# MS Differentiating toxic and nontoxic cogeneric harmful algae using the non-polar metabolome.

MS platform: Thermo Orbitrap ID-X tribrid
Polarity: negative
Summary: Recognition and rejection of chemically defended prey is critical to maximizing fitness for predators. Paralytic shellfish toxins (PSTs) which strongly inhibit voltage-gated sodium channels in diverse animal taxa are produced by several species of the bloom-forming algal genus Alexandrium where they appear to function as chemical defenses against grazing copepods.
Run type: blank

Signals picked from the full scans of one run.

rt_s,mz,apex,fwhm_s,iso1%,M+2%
580,733.744,4.1e4,6,-,-
580,401.005,6.1e4,22,-,-
580,376.903,4.0e4,13,-,-
581,511.041,4.9e4,50,-,-
581,535.022,4.6e4,12,-,-
582,298.996,6.4e4,10,-,-
582,645.035,5.3e4,31,-,-
582,535.002,4.4e4,16,-,-
582,809.042,4.0e4,8,-,-
582,625.049,4.6e4,65,-,-
582,453.018,4.2e4,13,-,-
582,280.986,4.1e4,6,-,-
582,691.058,4.0e4,17,-,-
583,631.020,4.7e4,89,-,-
583,479.034,4.7e4,28,-,-
583,319.002,4.4e4,6,-,-
583,659.071,9.4e4,135,-,-
583,394.995,4.9e4,60,-,-
583,707.051,4.8e4,38,-,-
583,490.825,4.5e4,13,-,-
583,713.023,4.4e4,41,-,-
583,513.000,4.3e4,17,-,-
584,471.009,5.2e4,7,-,-
584,893.061,4.5e4,33,-,-
585,643.059,7.9e4,37,-,-
585,361.009,4.4e4,8,-,-
585,681.036,4.1e4,7,-,-
586,1165.989,4.3e4,8,-,-
586,595.002,4.1e4,7,-,-
586,379.020,4.1e4,13,-,-
587,383.014,6.5e4,26,-,-
587,519.010,4.4e4,9,-,-
587,262.995,6.0e4,11,-,-
587,593.042,5.2e4,30,-,-
587,339.007,5.1e4,6,-,-
587,623.033,4.8e4,14,-,-
587,248.996,4.2e4,17,-,-
588,356.998,5.8e4,8,-,-
588,779.052,4.5e4,71,-,-
588,561.016,4.2e4,31,-,-
588,186.999,4.0e4,16,-,-
588,879.046,4.6e4,11,-,-
589,511.021,4.8e4,23,-,-
589,903.066,4.4e4,6,-,-
589,829.049,4.3e4,22,-,-
589,344.979,4.3e4,5,-,-
589,771.065,4.2e4,12,-,-
589,627.008,4.2e4,4,-,-
589,380.999,4.1e4,19,-,-
589,689.062,4.1e4,27,-,-
589,432.865,7.5e4,36,-,-
589,388.985,4.7e4,34,-,-
589,319.002,4.5e4,4,-,-
589,561.121,4.1e4,15,-,-
590,558.811,4.3e4,30,-,-
590,336.993,4.2e4,4,-,-
591,364.877,6.3e4,14,-,-
591,257.052,5.0e4,30,-,-
591,613.092,4.2e4,23,-,-
591,368.979,4.1e4,8,-,-
592,206.989,5.0e4,3,-,-
592,621.116,4.3e4,22,-,-
592,242.176,4.7e4,5,-,-
593,583.001,4.8e4,11,-,-
593,560.808,4.7e4,30,-,-
593,809.042,4.6e4,17,-,-
594,673.030,4.1e4,38,-,-
594,339.007,5.4e4,4,-,-
594,839.052,5.0e4,16,-,-
594,713.043,4.8e4,19,-,-
594,545.043,4.7e4,6,-,-
595,500.853,1.0e5,117,-,-
595,361.009,4.3e4,48,-,-
595,655.001,4.0e4,6,-,-
596,351.008,6.5e4,28,-,-
596,395.015,4.6e4,35,-,-
596,334.994,4.3e4,9,-,-
596,803.071,4.1e4,7,-,-
596,298.887,4.1e4,19,-,-
596,477.018,4.1e4,7,-,-
596,857.043,4.8e4,7,-,-
596,741.055,4.7e4,3,-,-
596,302.987,4.6e4,12,-,-
596,280.985,4.5e4,5,-,-
596,581.042,4.2e4,8,-,-
596,711.064,4.1e4,52,-,-
596,367.019,4.1e4,4,-,-
596,319.001,4.0e4,6,-,-
597,503.015,4.7e4,7,-,-
598,1366.979,5.4e4,165,-,-
598,757.049,4.8e4,64,-,-
598,745.029,4.4e4,10,-,-
598,306.999,4.3e4,59,-,-
599,356.998,5.3e4,17,-,-
599,277.011,5.0e4,5,-,-
599,797.042,4.9e4,46,-,-
599,615.027,4.8e4,20,-,-
599,843.027,4.0e4,15,-,-
600,625.049,5.5e4,11,-,-
600,743.033,5.0e4,81,-,-
600,847.039,4.8e4,73,-,-
600,655.077,4.6e4,36,-,-
600,285.165,4.5e4,39,-,-
600,629.060,4.4e4,22,-,-
601,280.985,5.3e4,6,-,-
601,481.030,4.7e4,13,-,-
601,743.070,4.2e4,14,-,-
601,379.020,4.2e4,11,-,-
602,502.850,7.8e4,52,-,-
602,628.795,5.4e4,33,-,-
602,725.043,4.7e4,90,-,-
602,1165.989,4.5e4,4,-,-
602,777.036,4.4e4,31,-,-
602,418.996,4.3e4,29,-,-
602,555.497,4.2e4,7,-,-
602,319.001,4.1e4,5,-,-
603,1566.967,4.4e4,55,-,-
603,513.036,4.4e4,16,-,-
603,603.008,4.4e4,31,-,-
603,433.048,4.0e4,17,-,-
603,511.021,5.1e4,18,-,-
603,336.993,4.9e4,77,-,-
603,477.018,4.5e4,6,-,-
603,399.006,4.4e4,38,-,-
603,347.013,4.0e4,37,-,-
604,609.557,5.5e4,21,-,-
604,401.005,5.3e4,4,-,-
604,575.137,5.2e4,8,-,-
604,795.026,4.7e4,32,-,-
604,379.000,4.3e4,50,-,-
604,509.025,4.2e4,11,-,-
604,322.993,4.2e4,5,-,-
604,226.995,6.9e4,33,-,-
604,626.798,6.1e4,17,-,-
604,339.007,5.2e4,7,-,-
604,262.995,4.6e4,6,-,-
604,631.020,4.4e4,4,-,-
604,453.432,4.1e4,17,-,-
607,832.758,4.5e4,28,-,-
607,471.009,4.1e4,29,-,-
607,173.436,6.6e4,11,-,-
607,685.106,4.9e4,6,-,-
607,696.783,4.8e4,61,-,-
607,495.009,4.5e4,22,-,-
607,216.990,4.4e4,22,-,-
607,671.034,4.2e4,6,-,-
608,453.018,4.5e4,14,-,-
608,339.008,4.2e4,3,-,-
608,825.037,4.1e4,29,-,-
608,331.002,4.7e4,23,-,-
608,262.995,4.7e4,8,-,-
608,401.925,4.5e4,23,-,-
608,252.991,4.0e4,20,-,-
609,389.005,6.0e4,7,-,-
609,729.055,5.4e4,80,-,-
609,709.047,4.9e4,73,-,-
609,481.463,4.4e4,25,-,-
609,609.017,4.2e4,7,-,-
609,394.995,4.9e4,32,-,-
609,527.873,4.8e4,6,-,-
609,490.995,4.7e4,17,-,-
609,591.026,4.6e4,13,-,-
609,383.014,4.5e4,10,-,-
609,354.999,4.2e4,3,-,-
609,280.985,4.1e4,7,-,-
610,434.863,5.4e4,79,-,-
610,694.786,4.8e4,71,-,-
611,830.761,4.8e4,14,-,-
611,479.034,4.3e4,7,-,-
611,339.006,4.2e4,7,-,-
611,356.998,4.2e4,5,-,-
612,581.526,6.2e4,98,-,-
612,531.027,5.6e4,6,-,-
612,657.055,4.7e4,28,-,-
612,341.145,4.4e4,121,-,-
612,511.041,4.4e4,9,-,-
613,637.010,4.6e4,30,-,-
613,829.048,4.4e4,2,-,-
613,345.104,9.5e4,72,-,-
613,339.007,6.1e4,9,-,-
613,669.017,4.9e4,22,-,-
613,793.067,4.5e4,6,-,-
614,170.987,4.5e4,6,-,-
614,777.056,4.3e4,7,-,-
614,285.165,4.6e4,27,-,-
614,657.035,4.4e4,5,-,-
615,764.771,4.7e4,38,-,-
615,695.052,4.2e4,13,-,-
616,383.014,5.5e4,14,-,-
616,628.795,4.7e4,18,-,-
616,745.030,4.6e4,16,-,-
616,605.042,4.0e4,7,-,-
617,559.020,4.6e4,26,-,-
617,791.051,4.1e4,24,-,-
617,173.435,7.8e4,42,-,-
617,599.033,4.7e4,16,-,-
617,271.002,4.5e4,24,-,-
617,567.007,4.4e4,35,-,-
617,687.046,4.1e4,7,-,-
618,597.079,6.4e4,63,-,-
